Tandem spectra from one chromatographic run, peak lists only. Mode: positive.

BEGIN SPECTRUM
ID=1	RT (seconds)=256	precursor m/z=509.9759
386.4749 -> I=999
287.1469 -> I=843
508.2871 -> I=812
293.9314 -> I=725
210.1146 -> I=675
437.2322 -> I=657
507.2788 -> I=648
END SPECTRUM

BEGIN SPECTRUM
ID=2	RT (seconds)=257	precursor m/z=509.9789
395.4868 -> I=999
404.4843 -> I=635
393.2077 -> I=501
508.3137 -> I=454
306.1854 -> I=419
376.1904 -> I=419
415.1527 -> I=411
451.4938 -> I=411
339.2209 -> I=408
294.1660 -> I=400
END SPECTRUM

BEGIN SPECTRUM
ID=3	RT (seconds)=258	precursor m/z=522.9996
375.2011 -> I=999
479.2542 -> I=774
393.2091 -> I=767
188.0995 -> I=760
END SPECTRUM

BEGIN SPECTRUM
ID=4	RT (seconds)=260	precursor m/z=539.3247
349.1759 -> I=999
481.2630 -> I=963
526.2909 -> I=856
243.1199 -> I=800
437.2355 -> I=754
166.0900 -> I=708
331.1708 -> I=673
336.1827 -> I=673
232.1259 -> I=642
479.2495 -> I=612
END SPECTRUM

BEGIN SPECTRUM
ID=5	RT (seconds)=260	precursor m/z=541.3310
221.1363 -> I=999
177.1141 -> I=890
481.2527 -> I=812
188.1053 -> I=776
349.1789 -> I=769
451.4882 -> I=702
442.4877 -> I=679
394.2114 -> I=628
393.2072 -> I=577
371.2277 -> I=531
END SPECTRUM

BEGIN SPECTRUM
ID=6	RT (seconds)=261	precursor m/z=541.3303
437.2351 -> I=999
525.2768 -> I=778
395.4858 -> I=754
331.1683 -> I=730
481.2622 -> I=653
403.2077 -> I=567
442.4805 -> I=567
535.2899 -> I=538
514.1755 -> I=471
378.8249 -> I=451
END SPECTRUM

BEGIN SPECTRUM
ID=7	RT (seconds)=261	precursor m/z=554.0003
393.2107 -> I=999
347.1638 -> I=763
188.1021 -> I=723
297.8979 -> I=548
262.1256 -> I=439
395.4855 -> I=435
523.9186 -> I=430
177.1140 -> I=418
432.2317 -> I=386
298.2081 -> I=378
END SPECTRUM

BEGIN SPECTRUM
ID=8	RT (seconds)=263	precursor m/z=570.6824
219.1210 -> I=999
393.2140 -> I=894
221.1368 -> I=859
525.2919 -> I=851
523.2647 -> I=820
177.1136 -> I=694
375.1955 -> I=567
507.2950 -> I=558
181.0656 -> I=510
401.0032 -> I=471
END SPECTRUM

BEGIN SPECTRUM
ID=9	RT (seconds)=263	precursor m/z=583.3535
188.1048 -> I=999
199.0907 -> I=884
309.1870 -> I=798
177.1142 -> I=774
349.1833 -> I=702
525.2772 -> I=659
221.1398 -> I=655
251.1200 -> I=650
481.1783 -> I=631
301.0515 -> I=545
END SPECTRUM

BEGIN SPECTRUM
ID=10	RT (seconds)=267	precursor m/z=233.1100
233.1090 -> I=999
230.9496 -> I=138
END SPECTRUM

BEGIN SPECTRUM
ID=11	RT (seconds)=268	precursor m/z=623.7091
622.0256 -> I=999
221.1378 -> I=239
239.1464 -> I=233
419.2254 -> I=190
177.1158 -> I=188
388.4435 -> I=185
498.0078 -> I=176
532.2037 -> I=166
199.1369 -> I=163
308.9640 -> I=154
END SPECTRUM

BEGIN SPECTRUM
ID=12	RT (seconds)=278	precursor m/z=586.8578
221.1377 -> I=999
177.1124 -> I=381
210.1120 -> I=381
219.1155 -> I=297
437.2277 -> I=289
232.1321 -> I=278
393.2091 -> I=276
493.4582 -> I=266
241.1173 -> I=264
190.1238 -> I=250
END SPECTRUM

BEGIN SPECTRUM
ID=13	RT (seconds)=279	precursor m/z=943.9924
943.9889 -> I=999
283.0062 -> I=110
494.1771 -> I=108
490.7560 -> I=103
556.9009 -> I=98
404.4953 -> I=96
647.8847 -> I=92
507.5803 -> I=90
558.8685 -> I=87
352.8064 -> I=86
END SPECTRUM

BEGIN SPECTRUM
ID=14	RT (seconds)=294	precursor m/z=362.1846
185.0109 -> I=999
221.0294 -> I=840
285.1022 -> I=708
251.1249 -> I=621
247.0680 -> I=359
219.2139 -> I=304
216.0816 -> I=281
307.0999 -> I=275
284.9608 -> I=271
339.0067 -> I=262
END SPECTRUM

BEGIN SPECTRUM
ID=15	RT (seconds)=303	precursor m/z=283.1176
208.1332 -> I=999
236.1987 -> I=777
177.1233 -> I=214
237.2065 -> I=212
225.2004 -> I=206
264.1936 -> I=205
239.2328 -> I=175
191.1418 -> I=171
209.1315 -> I=140
241.1528 -> I=120
END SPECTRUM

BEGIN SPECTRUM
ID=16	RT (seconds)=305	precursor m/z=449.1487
337.0242 -> I=999
393.0866 -> I=312
225.1943 -> I=106
175.0155 -> I=64
338.0292 -> I=61
239.0478 -> I=53
394.0918 -> I=53
227.0479 -> I=42
243.0425 -> I=32
END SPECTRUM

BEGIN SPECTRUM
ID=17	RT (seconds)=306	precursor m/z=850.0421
808.0012 -> I=999
425.1603 -> I=198
809.0016 -> I=182
426.1620 -> I=112
675.9819 -> I=95
380.8294 -> I=87
193.0112 -> I=64
421.0909 -> I=63
368.0676 -> I=55
575.4922 -> I=54
END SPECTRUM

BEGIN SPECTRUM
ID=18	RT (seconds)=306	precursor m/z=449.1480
337.0225 -> I=999
393.0853 -> I=433
338.0278 -> I=131
394.0906 -> I=46
227.0468 -> I=31
END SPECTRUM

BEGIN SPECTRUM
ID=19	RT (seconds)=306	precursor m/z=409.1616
409.1644 -> I=999
226.0441 -> I=101
184.1284 -> I=75
213.1600 -> I=73
263.1600 -> I=69
349.1969 -> I=69
193.1202 -> I=67
252.1485 -> I=63
331.2061 -> I=61
379.1873 -> I=59
END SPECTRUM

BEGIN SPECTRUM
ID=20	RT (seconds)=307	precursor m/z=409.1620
409.1584 -> I=999
263.0778 -> I=120
356.9950 -> I=119
295.1899 -> I=98
213.0773 -> I=97
252.1126 -> I=94
365.2385 -> I=93
276.1198 -> I=91
279.0271 -> I=90
321.2020 -> I=88
END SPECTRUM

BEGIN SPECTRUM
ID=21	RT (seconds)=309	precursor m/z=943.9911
943.9954 -> I=999
550.0034 -> I=120
298.0533 -> I=114
421.3658 -> I=92
905.5604 -> I=90
471.0107 -> I=88
680.2775 -> I=87
442.4857 -> I=86
820.1901 -> I=79
775.3259 -> I=78
END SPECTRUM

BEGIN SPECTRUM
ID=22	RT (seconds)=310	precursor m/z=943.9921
943.9963 -> I=999
631.5545 -> I=160
868.9818 -> I=122
495.7161 -> I=111
629.8486 -> I=111
440.3709 -> I=110
417.1438 -> I=102
894.4648 -> I=91
439.0501 -> I=90
864.8965 -> I=90
END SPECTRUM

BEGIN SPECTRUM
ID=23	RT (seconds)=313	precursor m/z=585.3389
371.2178 -> I=999
324.2170 -> I=512
202.1058 -> I=492
372.2208 -> I=184
585.3464 -> I=151
397.2308 -> I=144
325.2188 -> I=121
204.1071 -> I=120
453.2901 -> I=119
331.1777 -> I=88
END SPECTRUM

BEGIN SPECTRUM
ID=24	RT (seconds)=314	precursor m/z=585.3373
216.1257 -> I=999
371.2155 -> I=913
324.2211 -> I=516
372.2244 -> I=410
202.1051 -> I=382
585.3408 -> I=243
216.1827 -> I=140
325.2089 -> I=107
242.1400 -> I=101
217.1261 -> I=97
END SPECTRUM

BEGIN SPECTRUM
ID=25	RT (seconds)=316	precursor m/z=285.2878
240.2312 -> I=999
241.2370 -> I=302
224.2382 -> I=186
285.2864 -> I=53
236.0631 -> I=43
194.0874 -> I=34
251.1061 -> I=33
END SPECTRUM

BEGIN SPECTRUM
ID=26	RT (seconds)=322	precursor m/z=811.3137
425.1359 -> I=999
426.1452 -> I=209
409.1602 -> I=174
427.1376 -> I=105
808.0095 -> I=49
410.1625 -> I=49
282.0984 -> I=36
END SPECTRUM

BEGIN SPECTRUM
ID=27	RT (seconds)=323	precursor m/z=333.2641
240.2309 -> I=999
221.0336 -> I=134
222.1908 -> I=134
295.2104 -> I=121
241.2273 -> I=112
217.0765 -> I=82
244.9163 -> I=79
232.9236 -> I=77
278.0200 -> I=75
315.1044 -> I=69
END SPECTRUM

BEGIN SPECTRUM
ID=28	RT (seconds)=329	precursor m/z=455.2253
455.2255 -> I=999
274.9604 -> I=116
202.1021 -> I=97
411.2025 -> I=89
360.9688 -> I=82
295.1514 -> I=79
355.1079 -> I=78
315.1101 -> I=68
315.0578 -> I=65
374.7926 -> I=65
END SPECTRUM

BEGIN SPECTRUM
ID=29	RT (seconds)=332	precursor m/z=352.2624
270.1856 -> I=999
220.1065 -> I=248
235.1705 -> I=241
297.1997 -> I=225
191.1277 -> I=215
271.1868 -> I=196
192.1420 -> I=167
293.0789 -> I=161
270.2716 -> I=157
295.1886 -> I=157
END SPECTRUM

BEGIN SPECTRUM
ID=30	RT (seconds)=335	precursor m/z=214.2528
214.2552 -> I=999
170.0946 -> I=175
199.0140 -> I=172
203.1387 -> I=109
199.1075 -> I=80
END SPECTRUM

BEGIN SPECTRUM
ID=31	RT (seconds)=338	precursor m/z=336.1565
274.1902 -> I=999
224.1289 -> I=153
225.0455 -> I=148
279.1624 -> I=117
301.1472 -> I=117
316.2958 -> I=113
276.1930 -> I=103
231.1053 -> I=96
307.1547 -> I=96
218.1700 -> I=92
END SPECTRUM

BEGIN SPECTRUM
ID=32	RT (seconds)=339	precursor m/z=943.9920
943.9993 -> I=999
685.9772 -> I=149
368.8889 -> I=146
379.9435 -> I=126
500.4834 -> I=124
591.0272 -> I=121
451.4888 -> I=119
539.0532 -> I=119
785.5792 -> I=106
314.8811 -> I=96
END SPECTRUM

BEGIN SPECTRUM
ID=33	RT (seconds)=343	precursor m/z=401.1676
331.1320 -> I=999
175.0139 -> I=385
275.0651 -> I=245
227.0482 -> I=117
231.0757 -> I=94
387.1951 -> I=77
318.1848 -> I=33
246.0650 -> I=32
310.1552 -> I=31
END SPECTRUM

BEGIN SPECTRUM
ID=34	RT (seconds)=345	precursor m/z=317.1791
219.1740 -> I=999
202.1115 -> I=169
220.1777 -> I=145
217.1338 -> I=139
216.1240 -> I=110
251.1923 -> I=84
203.1139 -> I=81
236.0450 -> I=80
303.2085 -> I=80
239.0123 -> I=73
END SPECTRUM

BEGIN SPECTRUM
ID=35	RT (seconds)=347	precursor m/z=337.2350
337.2327 -> I=999
256.2629 -> I=128
236.1618 -> I=94
264.0168 -> I=81
217.1340 -> I=79
224.1420 -> I=58
283.1198 -> I=58
318.1360 -> I=55
281.2565 -> I=54
309.2124 -> I=50
END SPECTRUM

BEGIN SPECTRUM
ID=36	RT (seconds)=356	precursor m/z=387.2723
387.2699 -> I=999
265.1677 -> I=152
324.2141 -> I=89
243.0951 -> I=77
208.0786 -> I=74
187.1069 -> I=68
299.1166 -> I=63
384.2626 -> I=60
385.3069 -> I=60
193.0993 -> I=59
END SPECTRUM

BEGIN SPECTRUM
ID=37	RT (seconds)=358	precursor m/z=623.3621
299.2558 -> I=999
341.2659 -> I=247
183.0703 -> I=239
327.2469 -> I=193
478.9974 -> I=193
300.2615 -> I=186
620.4019 -> I=179
586.0036 -> I=169
207.2132 -> I=163
265.9389 -> I=163
END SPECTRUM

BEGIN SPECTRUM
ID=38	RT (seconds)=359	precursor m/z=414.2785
237.1266 -> I=999
315.1735 -> I=627
238.1351 -> I=202
316.1796 -> I=164
209.1273 -> I=155
181.0987 -> I=126
296.0832 -> I=87
376.1783 -> I=66
359.1721 -> I=62
400.2236 -> I=59
END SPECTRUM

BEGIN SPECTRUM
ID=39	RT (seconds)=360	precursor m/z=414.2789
237.1259 -> I=999
315.1734 -> I=420
238.1363 -> I=128
316.1749 -> I=80
239.1326 -> I=47
313.9274 -> I=37
245.1116 -> I=33
END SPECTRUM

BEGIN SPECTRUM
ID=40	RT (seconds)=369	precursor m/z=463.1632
351.0394 -> I=999
407.1006 -> I=583
293.0138 -> I=180
443.3066 -> I=150
317.1629 -> I=128
283.1143 -> I=127
275.0210 -> I=125
173.0765 -> I=117
344.2067 -> I=117
408.0960 -> I=114
END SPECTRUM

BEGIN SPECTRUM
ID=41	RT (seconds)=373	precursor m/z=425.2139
425.2157 -> I=999
226.2140 -> I=168
239.1417 -> I=137
253.1877 -> I=109
184.1448 -> I=106
313.2086 -> I=104
346.1290 -> I=97
235.0546 -> I=80
265.1329 -> I=78
379.1265 -> I=77
END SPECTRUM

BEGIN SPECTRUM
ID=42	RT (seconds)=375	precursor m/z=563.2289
385.1897 -> I=999
495.2310 -> I=835
303.1127 -> I=734
285.0943 -> I=386
427.1619 -> I=386
409.1571 -> I=300
386.2035 -> I=261
267.0896 -> I=232
504.1735 -> I=202
429.1766 -> I=190
END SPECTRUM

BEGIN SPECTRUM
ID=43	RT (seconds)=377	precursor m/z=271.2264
200.1124 -> I=999
197.0447 -> I=607
218.1678 -> I=544
231.1195 -> I=424
END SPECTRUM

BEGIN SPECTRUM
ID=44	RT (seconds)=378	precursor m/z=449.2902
353.2483 -> I=999
324.2059 -> I=606
350.1854 -> I=567
242.1264 -> I=190
268.1068 -> I=137
325.2100 -> I=129
225.1023 -> I=108
351.1846 -> I=107
367.2094 -> I=87
341.1491 -> I=73
END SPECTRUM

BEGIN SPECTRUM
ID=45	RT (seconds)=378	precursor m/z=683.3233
683.3251 -> I=999
396.3643 -> I=12
278.2085 -> I=11
337.2358 -> I=10
680.4119 -> I=9
494.9610 -> I=9
398.0387 -> I=9
615.6973 -> I=9
245.1001 -> I=9
265.1687 -> I=8
END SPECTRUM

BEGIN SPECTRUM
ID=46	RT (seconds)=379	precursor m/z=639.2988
639.3005 -> I=999
369.1849 -> I=70
327.1796 -> I=46
294.8210 -> I=41
269.1592 -> I=40
568.1837 -> I=39
345.6648 -> I=39
341.2026 -> I=38
256.1868 -> I=36
306.9931 -> I=36
END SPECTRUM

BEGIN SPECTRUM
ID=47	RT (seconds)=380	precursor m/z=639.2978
639.2979 -> I=999
331.1902 -> I=381
369.1310 -> I=135
333.1979 -> I=121
327.9969 -> I=117
578.0729 -> I=115
343.0286 -> I=103
347.0064 -> I=94
425.1793 -> I=92
216.1183 -> I=90
END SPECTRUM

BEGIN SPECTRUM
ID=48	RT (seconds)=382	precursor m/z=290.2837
198.2235 -> I=999
249.1844 -> I=970
290.2813 -> I=579
250.1913 -> I=344
180.0667 -> I=160
188.0650 -> I=155
203.1397 -> I=125
206.0250 -> I=121
249.2275 -> I=113
271.1691 -> I=112
END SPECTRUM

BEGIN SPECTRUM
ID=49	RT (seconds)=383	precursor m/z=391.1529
391.1484 -> I=999
316.1391 -> I=229
319.1952 -> I=207
312.0829 -> I=194
229.9973 -> I=193
231.0734 -> I=141
189.1689 -> I=140
388.3538 -> I=134
231.1399 -> I=125
371.0392 -> I=122
END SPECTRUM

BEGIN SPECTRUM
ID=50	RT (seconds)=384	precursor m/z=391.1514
391.1501 -> I=999
231.9852 -> I=131
312.0857 -> I=112
279.9696 -> I=103
176.0158 -> I=102
237.0669 -> I=99
353.1114 -> I=91
226.0808 -> I=84
312.1852 -> I=76
238.8836 -> I=71
END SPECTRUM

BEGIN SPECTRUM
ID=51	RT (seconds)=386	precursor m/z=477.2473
477.2454 -> I=999
397.1790 -> I=492
230.9380 -> I=64
412.2485 -> I=62
398.1819 -> I=61
302.1359 -> I=50
308.1382 -> I=49
173.1326 -> I=46
475.2507 -> I=45
217.1069 -> I=43
END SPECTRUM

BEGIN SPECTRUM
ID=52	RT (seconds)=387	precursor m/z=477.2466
477.2473 -> I=999
397.1815 -> I=312
398.1858 -> I=199
205.0845 -> I=59
417.1448 -> I=58
231.0586 -> I=47
325.1191 -> I=46
271.1381 -> I=44
333.0453 -> I=42
369.1822 -> I=41
END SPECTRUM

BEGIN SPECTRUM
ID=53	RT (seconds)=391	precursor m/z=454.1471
398.3255 -> I=999
380.3160 -> I=525
451.2286 -> I=197
354.3380 -> I=99
334.3055 -> I=89
282.2859 -> I=82
452.2313 -> I=77
361.1445 -> I=60
234.0405 -> I=59
352.8456 -> I=53
END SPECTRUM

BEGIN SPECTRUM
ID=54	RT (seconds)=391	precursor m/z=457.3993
457.3981 -> I=999
398.3283 -> I=711
380.3174 -> I=399
399.3292 -> I=179
354.3367 -> I=93
265.2504 -> I=37
381.3161 -> I=36
336.3288 -> I=35
413.4138 -> I=29
439.3837 -> I=28
END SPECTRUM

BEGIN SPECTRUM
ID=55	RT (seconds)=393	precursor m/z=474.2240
276.0149 -> I=999
307.2357 -> I=695
208.1316 -> I=653
375.1183 -> I=486
225.1557 -> I=314
278.0168 -> I=178
347.1251 -> I=169
376.1131 -> I=165
188.0574 -> I=158
180.9970 -> I=150
END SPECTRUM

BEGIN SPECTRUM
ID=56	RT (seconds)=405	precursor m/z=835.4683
835.4676 -> I=999
814.4690 -> I=465
461.1715 -> I=305
568.3148 -> I=239
549.2964 -> I=237
586.1450 -> I=218
575.4886 -> I=216
614.8610 -> I=210
409.1594 -> I=203
247.0758 -> I=197
END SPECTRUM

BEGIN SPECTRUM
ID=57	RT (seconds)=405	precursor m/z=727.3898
727.3879 -> I=999
505.5823 -> I=13
211.1528 -> I=11
365.1387 -> I=11
456.2434 -> I=10
536.6181 -> I=9
390.7303 -> I=9
667.2658 -> I=9
435.2166 -> I=9
321.2454 -> I=9
END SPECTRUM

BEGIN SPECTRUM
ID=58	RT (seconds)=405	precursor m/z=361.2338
361.2330 -> I=999
189.0219 -> I=182
325.2034 -> I=159
246.1242 -> I=139
264.1403 -> I=125
343.2232 -> I=107
353.1039 -> I=103
313.2005 -> I=102
359.2498 -> I=102
188.8260 -> I=89
END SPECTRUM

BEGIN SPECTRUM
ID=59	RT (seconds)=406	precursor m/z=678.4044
678.4089 -> I=999
365.1373 -> I=681
579.3356 -> I=226
351.1505 -> I=185
619.3347 -> I=153
214.1513 -> I=136
399.1068 -> I=129
384.3445 -> I=123
333.2405 -> I=122
397.1727 -> I=117
END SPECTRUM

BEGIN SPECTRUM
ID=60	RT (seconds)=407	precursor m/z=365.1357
365.1348 -> I=999
284.2943 -> I=236
259.1325 -> I=208
269.1411 -> I=195
363.1849 -> I=193
309.8481 -> I=187
236.1392 -> I=186
245.1177 -> I=167
178.0827 -> I=165
273.1246 -> I=150
END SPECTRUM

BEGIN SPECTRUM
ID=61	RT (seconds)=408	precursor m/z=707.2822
365.1340 -> I=999
248.1135 -> I=736
413.1465 -> I=608
476.2580 -> I=411
366.1363 -> I=366
531.1996 -> I=324
479.2609 -> I=244
479.2904 -> I=169
477.7561 -> I=163
534.2061 -> I=160
END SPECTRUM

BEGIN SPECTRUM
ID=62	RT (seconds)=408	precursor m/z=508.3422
409.2359 -> I=999
410.2369 -> I=307
379.2280 -> I=174
411.2386 -> I=58
380.2256 -> I=53
321.1517 -> I=46
253.1208 -> I=40
285.0990 -> I=34
223.0781 -> I=32
417.2470 -> I=30
END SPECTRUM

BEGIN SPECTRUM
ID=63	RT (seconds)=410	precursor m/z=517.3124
211.1342 -> I=999
229.1417 -> I=215
439.2711 -> I=109
247.1553 -> I=103
193.1220 -> I=101
230.1469 -> I=94
221.0794 -> I=91
340.1787 -> I=89
287.1354 -> I=84
339.1788 -> I=82
END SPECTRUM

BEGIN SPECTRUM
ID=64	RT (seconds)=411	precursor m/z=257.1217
218.9895 -> I=999
167.0561 -> I=400
253.1022 -> I=349
220.9968 -> I=286
255.2493 -> I=270
200.1443 -> I=219
200.9821 -> I=208
253.0534 -> I=145
END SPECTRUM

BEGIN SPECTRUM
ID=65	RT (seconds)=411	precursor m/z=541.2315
541.2315 -> I=999
495.2256 -> I=245
303.1108 -> I=130
413.1433 -> I=93
479.2614 -> I=86
267.0873 -> I=61
285.0974 -> I=57
496.2298 -> I=54
481.2785 -> I=46
480.2570 -> I=44
END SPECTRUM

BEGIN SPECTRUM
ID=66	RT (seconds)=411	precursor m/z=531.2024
531.2014 -> I=999
495.2243 -> I=616
413.1476 -> I=129
451.3370 -> I=125
303.1107 -> I=106
285.1034 -> I=98
496.2224 -> I=97
267.0882 -> I=85
414.1518 -> I=71
477.2127 -> I=67
END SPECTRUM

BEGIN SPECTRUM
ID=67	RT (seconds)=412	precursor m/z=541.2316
541.2313 -> I=999
495.2237 -> I=732
479.2635 -> I=500
480.2678 -> I=382
285.1038 -> I=232
481.2663 -> I=230
303.1151 -> I=172
209.0624 -> I=118
463.1450 -> I=113
167.9943 -> I=109
END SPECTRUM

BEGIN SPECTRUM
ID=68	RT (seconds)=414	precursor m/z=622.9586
322.9732 -> I=999
323.9719 -> I=261
321.1807 -> I=230
324.9729 -> I=127
620.3979 -> I=88
325.9705 -> I=58
342.9970 -> I=56
321.2340 -> I=51
443.0538 -> I=51
385.1591 -> I=50
END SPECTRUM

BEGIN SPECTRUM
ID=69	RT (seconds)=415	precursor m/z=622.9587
322.9748 -> I=999
321.1842 -> I=267
323.9722 -> I=185
322.1832 -> I=70
323.1937 -> I=64
319.2276 -> I=56
325.2370 -> I=50
487.2286 -> I=37
516.7281 -> I=35
195.1239 -> I=35
END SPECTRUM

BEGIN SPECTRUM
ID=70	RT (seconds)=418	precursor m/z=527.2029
527.2045 -> I=999
353.1989 -> I=257
458.2971 -> I=198
465.2599 -> I=171
358.6665 -> I=157
247.1109 -> I=156
307.0387 -> I=154
381.2733 -> I=152
222.1037 -> I=150
287.0585 -> I=149
END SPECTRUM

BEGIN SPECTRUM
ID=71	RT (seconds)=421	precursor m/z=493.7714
354.6963 -> I=999
355.2017 -> I=407
355.6909 -> I=238
298.1630 -> I=231
394.2859 -> I=140
240.1961 -> I=130
345.6945 -> I=126
353.3033 -> I=126
491.2591 -> I=118
339.1874 -> I=116
END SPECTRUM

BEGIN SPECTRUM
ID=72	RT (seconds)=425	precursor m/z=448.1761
404.1852 -> I=999
405.1889 -> I=812
198.0888 -> I=746
433.3065 -> I=736
247.2027 -> I=615
256.9774 -> I=611
193.1365 -> I=399
406.4829 -> I=384
314.8723 -> I=337
392.2179 -> I=322
END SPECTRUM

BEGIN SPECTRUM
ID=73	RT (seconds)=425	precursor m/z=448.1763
404.1862 -> I=999
198.0824 -> I=366
405.1895 -> I=360
440.3119 -> I=222
248.2092 -> I=207
433.2977 -> I=187
295.1543 -> I=163
377.2545 -> I=142
414.3677 -> I=130
215.0694 -> I=129
END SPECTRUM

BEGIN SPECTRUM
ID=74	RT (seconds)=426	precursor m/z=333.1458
240.2687 -> I=999
241.2756 -> I=137
331.2053 -> I=81
331.2282 -> I=64
177.1256 -> I=60
268.9034 -> I=53
270.1545 -> I=50
331.1709 -> I=49
269.2477 -> I=37
299.0693 -> I=35
END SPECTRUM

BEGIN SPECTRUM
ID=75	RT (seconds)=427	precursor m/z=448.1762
404.1863 -> I=999
448.1743 -> I=218
405.1886 -> I=214
232.0391 -> I=127
406.1842 -> I=92
297.1453 -> I=84
422.2009 -> I=64
248.1614 -> I=42
272.0720 -> I=42
441.3107 -> I=41
END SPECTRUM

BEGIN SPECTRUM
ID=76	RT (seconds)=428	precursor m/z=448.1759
404.1845 -> I=999
448.1780 -> I=289
405.1906 -> I=229
232.0398 -> I=96
233.0051 -> I=34
419.0181 -> I=31
406.1769 -> I=30
END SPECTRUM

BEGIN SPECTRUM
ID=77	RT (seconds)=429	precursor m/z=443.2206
331.1273 -> I=999
210.0565 -> I=851
382.2026 -> I=766
228.0692 -> I=627
272.0632 -> I=549
184.0415 -> I=505
383.2066 -> I=491
198.0591 -> I=272
254.1837 -> I=188
332.1364 -> I=179
END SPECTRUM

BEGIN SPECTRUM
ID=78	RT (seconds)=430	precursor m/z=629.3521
401.2163 -> I=999
173.0812 -> I=472
255.1549 -> I=351
211.1311 -> I=212
229.1399 -> I=169
383.2048 -> I=147
256.1654 -> I=137
339.1825 -> I=122
332.1918 -> I=121
273.1832 -> I=119
END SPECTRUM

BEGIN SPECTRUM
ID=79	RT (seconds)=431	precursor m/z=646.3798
255.1587 -> I=999
629.3529 -> I=952
401.2172 -> I=818
630.3741 -> I=424
256.1568 -> I=351
448.1750 -> I=332
211.1322 -> I=324
383.2000 -> I=304
173.0764 -> I=279
483.2984 -> I=273
END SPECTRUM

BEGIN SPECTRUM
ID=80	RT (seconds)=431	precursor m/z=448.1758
448.1740 -> I=999
404.1849 -> I=738
405.1891 -> I=96
406.1929 -> I=42
232.0424 -> I=36
END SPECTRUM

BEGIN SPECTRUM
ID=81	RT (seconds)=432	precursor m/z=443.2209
210.0572 -> I=999
272.0613 -> I=809
382.2053 -> I=777
228.0686 -> I=722
184.0420 -> I=291
273.0630 -> I=285
229.0742 -> I=179
198.0543 -> I=177
256.0585 -> I=143
241.1053 -> I=70
END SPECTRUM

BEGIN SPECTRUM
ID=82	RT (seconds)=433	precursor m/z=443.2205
272.0595 -> I=999
382.2050 -> I=464
228.0672 -> I=356
210.0559 -> I=254
383.2067 -> I=244
184.0435 -> I=148
273.0576 -> I=142
254.1729 -> I=125
212.0558 -> I=102
441.2580 -> I=82
END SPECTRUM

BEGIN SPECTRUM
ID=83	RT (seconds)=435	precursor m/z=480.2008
404.1859 -> I=999
228.0675 -> I=233
382.2043 -> I=190
405.1852 -> I=162
232.0418 -> I=97
365.2361 -> I=94
406.1838 -> I=89
308.0742 -> I=80
208.1412 -> I=79
393.1535 -> I=77
END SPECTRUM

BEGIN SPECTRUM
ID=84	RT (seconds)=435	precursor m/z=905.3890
480.2028 -> I=999
448.1760 -> I=591
404.1848 -> I=591
481.2041 -> I=193
405.1870 -> I=170
482.2001 -> I=88
382.2011 -> I=72
449.1793 -> I=68
383.2145 -> I=34
406.1964 -> I=32
END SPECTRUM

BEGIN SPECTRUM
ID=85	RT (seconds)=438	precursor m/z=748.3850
448.1758 -> I=999
449.1779 -> I=245
404.1882 -> I=107
450.1749 -> I=75
END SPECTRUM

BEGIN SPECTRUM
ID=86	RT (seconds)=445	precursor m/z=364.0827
364.0829 -> I=999
236.2022 -> I=680
286.0366 -> I=680
260.0208 -> I=482
283.2635 -> I=170
183.0783 -> I=160
287.0383 -> I=149
181.0626 -> I=147
237.2063 -> I=142
197.0945 -> I=135
END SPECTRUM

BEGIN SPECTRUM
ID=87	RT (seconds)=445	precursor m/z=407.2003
303.1377 -> I=999
191.1410 -> I=339
239.1484 -> I=315
225.0962 -> I=314
252.1094 -> I=270
304.1376 -> I=216
219.1190 -> I=155
329.1476 -> I=153
283.0819 -> I=132
331.1780 -> I=126
END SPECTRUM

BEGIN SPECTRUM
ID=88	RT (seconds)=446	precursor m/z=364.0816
236.1992 -> I=999
218.1886 -> I=259
260.0154 -> I=244
237.2040 -> I=213
283.2671 -> I=174
286.0375 -> I=167
340.3181 -> I=154
208.2131 -> I=97
339.0970 -> I=86
166.9874 -> I=85
END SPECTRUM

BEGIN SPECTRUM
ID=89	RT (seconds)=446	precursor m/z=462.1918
462.1927 -> I=999
418.2010 -> I=521
204.0940 -> I=98
331.9975 -> I=92
209.1138 -> I=88
364.9046 -> I=88
383.2456 -> I=85
177.0894 -> I=82
242.1498 -> I=82
234.0394 -> I=77
END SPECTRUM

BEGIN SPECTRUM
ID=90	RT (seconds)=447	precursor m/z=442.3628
283.2622 -> I=999
340.3222 -> I=778
341.3227 -> I=366
284.2625 -> I=332
181.1228 -> I=162
252.0441 -> I=134
171.0302 -> I=97
191.1358 -> I=94
342.3283 -> I=94
337.6689 -> I=93
END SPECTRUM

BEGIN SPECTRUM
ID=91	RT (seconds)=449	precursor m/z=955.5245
955.5223 -> I=999
540.4171 -> I=46
397.1849 -> I=40
282.2761 -> I=37
411.2917 -> I=37
453.1305 -> I=37
238.0988 -> I=35
587.3141 -> I=35
845.3548 -> I=35
219.1160 -> I=34
END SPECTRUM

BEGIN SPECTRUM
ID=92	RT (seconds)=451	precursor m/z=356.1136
356.1136 -> I=999
300.0506 -> I=540
189.1246 -> I=331
200.1268 -> I=307
182.1136 -> I=290
302.0487 -> I=257
287.1388 -> I=244
183.1181 -> I=161
337.2102 -> I=153
301.0509 -> I=142
END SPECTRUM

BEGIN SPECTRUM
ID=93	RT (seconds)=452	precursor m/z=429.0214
262.0354 -> I=999
263.0388 -> I=154
167.9933 -> I=103
264.0284 -> I=59
234.0396 -> I=53
END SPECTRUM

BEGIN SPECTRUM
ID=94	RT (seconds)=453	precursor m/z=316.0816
260.0178 -> I=999
316.0812 -> I=295
262.0176 -> I=274
261.0196 -> I=222
168.9770 -> I=209
166.9817 -> I=89
232.1694 -> I=82
223.1583 -> I=78
187.1436 -> I=69
234.0283 -> I=61
END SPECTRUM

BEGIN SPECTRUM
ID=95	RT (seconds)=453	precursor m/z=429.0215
262.0350 -> I=999
263.0354 -> I=168
167.9942 -> I=118
234.0417 -> I=108
264.0312 -> I=63
END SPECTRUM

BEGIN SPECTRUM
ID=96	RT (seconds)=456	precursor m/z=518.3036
414.2419 -> I=999
310.1801 -> I=496
188.1431 -> I=213
415.2429 -> I=162
336.1966 -> I=99
384.1776 -> I=90
391.2150 -> I=82
337.2056 -> I=68
287.1397 -> I=65
311.1814 -> I=63
END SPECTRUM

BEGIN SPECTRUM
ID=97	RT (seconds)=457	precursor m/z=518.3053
414.2406 -> I=999
188.1455 -> I=384
310.1806 -> I=310
311.1835 -> I=194
415.2552 -> I=171
391.2034 -> I=167
216.1387 -> I=159
228.1008 -> I=158
336.1914 -> I=116
339.2325 -> I=73
END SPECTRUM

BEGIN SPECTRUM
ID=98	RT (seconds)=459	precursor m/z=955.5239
955.5228 -> I=999
720.4510 -> I=60
588.3793 -> I=52
787.8974 -> I=48
733.0190 -> I=40
368.7484 -> I=40
828.5751 -> I=39
318.1922 -> I=38
517.0573 -> I=38
484.0789 -> I=37
END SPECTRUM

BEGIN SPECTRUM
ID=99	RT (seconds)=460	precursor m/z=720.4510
720.4480 -> I=999
607.3722 -> I=104
665.3946 -> I=79
548.3301 -> I=50
702.4479 -> I=50
309.2728 -> I=48
304.1609 -> I=45
622.5494 -> I=43
623.3779 -> I=41
718.0535 -> I=40
END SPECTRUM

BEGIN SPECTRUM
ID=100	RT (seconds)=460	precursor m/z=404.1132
404.1150 -> I=999
223.1141 -> I=376
275.2406 -> I=336
300.0603 -> I=215
359.1889 -> I=204
371.1460 -> I=197
211.1142 -> I=166
196.0831 -> I=158
206.1627 -> I=138
341.1712 -> I=136
END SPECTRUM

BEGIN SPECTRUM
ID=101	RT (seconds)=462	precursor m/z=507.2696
507.2708 -> I=999
249.1104 -> I=136
359.1835 -> I=45
425.9890 -> I=36
258.9990 -> I=33
185.0982 -> I=22
406.8545 -> I=22
426.9862 -> I=22
504.3266 -> I=20
270.1264 -> I=19
END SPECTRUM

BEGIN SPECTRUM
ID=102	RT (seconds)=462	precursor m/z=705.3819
705.3784 -> I=999
561.4842 -> I=223
215.1206 -> I=58
399.2566 -> I=52
479.2511 -> I=50
283.1095 -> I=46
430.2235 -> I=45
349.9970 -> I=44
216.8829 -> I=43
686.4072 -> I=43
END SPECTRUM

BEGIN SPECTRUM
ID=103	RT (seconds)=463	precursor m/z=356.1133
356.1121 -> I=999
300.0507 -> I=523
322.1270 -> I=210
266.0650 -> I=168
336.3263 -> I=159
207.0790 -> I=115
190.1335 -> I=107
267.0631 -> I=92
189.1243 -> I=90
323.1345 -> I=89
END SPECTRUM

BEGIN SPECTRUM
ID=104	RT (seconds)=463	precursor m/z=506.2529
249.1119 -> I=999
250.1142 -> I=249
437.2805 -> I=190
406.2675 -> I=162
436.2271 -> I=156
503.2973 -> I=156
391.1814 -> I=155
412.1797 -> I=151
245.2235 -> I=146
448.2974 -> I=139
END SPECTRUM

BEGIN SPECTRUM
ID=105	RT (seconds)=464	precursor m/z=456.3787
298.3075 -> I=999
181.1175 -> I=647
356.3424 -> I=543
377.1958 -> I=508
376.3837 -> I=478
395.2049 -> I=430
354.3375 -> I=400
191.1390 -> I=395
418.2417 -> I=382
417.1509 -> I=369
END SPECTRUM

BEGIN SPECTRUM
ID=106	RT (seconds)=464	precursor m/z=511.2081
511.2103 -> I=999
227.1820 -> I=269
508.2728 -> I=252
249.1757 -> I=236
306.1454 -> I=178
474.2012 -> I=178
247.9573 -> I=174
321.1859 -> I=164
449.1989 -> I=150
343.2740 -> I=146
END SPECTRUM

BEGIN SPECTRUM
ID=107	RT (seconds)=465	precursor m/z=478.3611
478.3588 -> I=999
198.0840 -> I=438
251.0459 -> I=267
436.2366 -> I=207
261.1858 -> I=194
461.3563 -> I=194
227.1002 -> I=174
252.0495 -> I=169
462.3328 -> I=167
307.1081 -> I=166
END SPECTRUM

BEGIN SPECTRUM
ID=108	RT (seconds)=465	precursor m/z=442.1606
278.0045 -> I=999
360.0866 -> I=509
207.0064 -> I=311
232.9807 -> I=273
278.9898 -> I=273
287.1355 -> I=227
442.1626 -> I=217
298.1311 -> I=208
280.0103 -> I=166
396.2026 -> I=164
END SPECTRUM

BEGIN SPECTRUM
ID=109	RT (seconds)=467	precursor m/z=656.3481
611.3286 -> I=999
369.1839 -> I=998
639.3173 -> I=836
433.1557 -> I=447
654.4339 -> I=405
387.1869 -> I=260
555.2515 -> I=235
640.3282 -> I=232
612.3322 -> I=195
653.4208 -> I=174
END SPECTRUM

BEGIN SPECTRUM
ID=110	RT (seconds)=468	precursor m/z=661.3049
661.3045 -> I=999
455.1333 -> I=181
606.2482 -> I=113
375.2961 -> I=83
278.1473 -> I=76
187.1460 -> I=75
377.2014 -> I=73
633.3167 -> I=73
561.3738 -> I=71
380.2260 -> I=67
END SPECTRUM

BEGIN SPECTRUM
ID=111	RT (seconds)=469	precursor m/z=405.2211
249.1275 -> I=999
327.1742 -> I=893
250.1299 -> I=222
328.1778 -> I=169
209.0941 -> I=89
221.0974 -> I=57
403.2118 -> I=46
302.0551 -> I=39
347.1656 -> I=37
389.3309 -> I=33
END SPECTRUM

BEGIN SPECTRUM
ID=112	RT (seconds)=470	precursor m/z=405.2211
249.1285 -> I=999
327.1723 -> I=757
328.1762 -> I=285
250.1297 -> I=260
329.1830 -> I=77
275.2431 -> I=72
234.0986 -> I=66
199.0647 -> I=59
382.1871 -> I=56
220.1059 -> I=52
END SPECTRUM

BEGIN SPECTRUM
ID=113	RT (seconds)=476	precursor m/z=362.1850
362.1854 -> I=999
303.1098 -> I=753
257.1247 -> I=508
285.1012 -> I=364
248.1163 -> I=360
298.1643 -> I=266
234.1193 -> I=126
360.3610 -> I=119
286.1003 -> I=113
331.0684 -> I=109
END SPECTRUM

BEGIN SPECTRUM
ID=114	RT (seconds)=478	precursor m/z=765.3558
707.3977 -> I=999
708.3963 -> I=434
283.2639 -> I=164
709.4022 -> I=118
576.5079 -> I=90
284.2735 -> I=40
184.0771 -> I=34
577.5106 -> I=33
END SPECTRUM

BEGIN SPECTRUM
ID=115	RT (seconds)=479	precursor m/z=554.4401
340.3205 -> I=999
283.2653 -> I=261
341.3239 -> I=231
284.2628 -> I=63
366.3338 -> I=38
END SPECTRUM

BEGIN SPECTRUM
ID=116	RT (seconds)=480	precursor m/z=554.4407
340.3215 -> I=999
341.3239 -> I=212
283.2606 -> I=141
366.3373 -> I=123
554.4407 -> I=64
284.2613 -> I=55
472.3676 -> I=37
317.1932 -> I=36
342.3249 -> I=31
END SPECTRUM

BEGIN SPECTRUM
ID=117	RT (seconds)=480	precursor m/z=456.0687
289.0827 -> I=999
207.0047 -> I=874
272.0573 -> I=283
179.9935 -> I=265
255.0956 -> I=242
290.0876 -> I=197
191.9953 -> I=133
208.0059 -> I=102
209.0015 -> I=102
256.1030 -> I=87
END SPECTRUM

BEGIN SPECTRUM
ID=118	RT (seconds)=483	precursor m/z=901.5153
401.2163 -> I=999
211.1319 -> I=757
445.2411 -> I=587
901.5075 -> I=565
255.1577 -> I=496
629.3508 -> I=379
217.1070 -> I=363
173.0789 -> I=301
229.1445 -> I=284
673.3763 -> I=249
END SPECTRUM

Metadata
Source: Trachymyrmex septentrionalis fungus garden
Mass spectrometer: maXis
Extract: dichloromethane/methanol
Material: fungus garden
Method: C18 reversed phase, ESI, maXis Q-TOF
Project: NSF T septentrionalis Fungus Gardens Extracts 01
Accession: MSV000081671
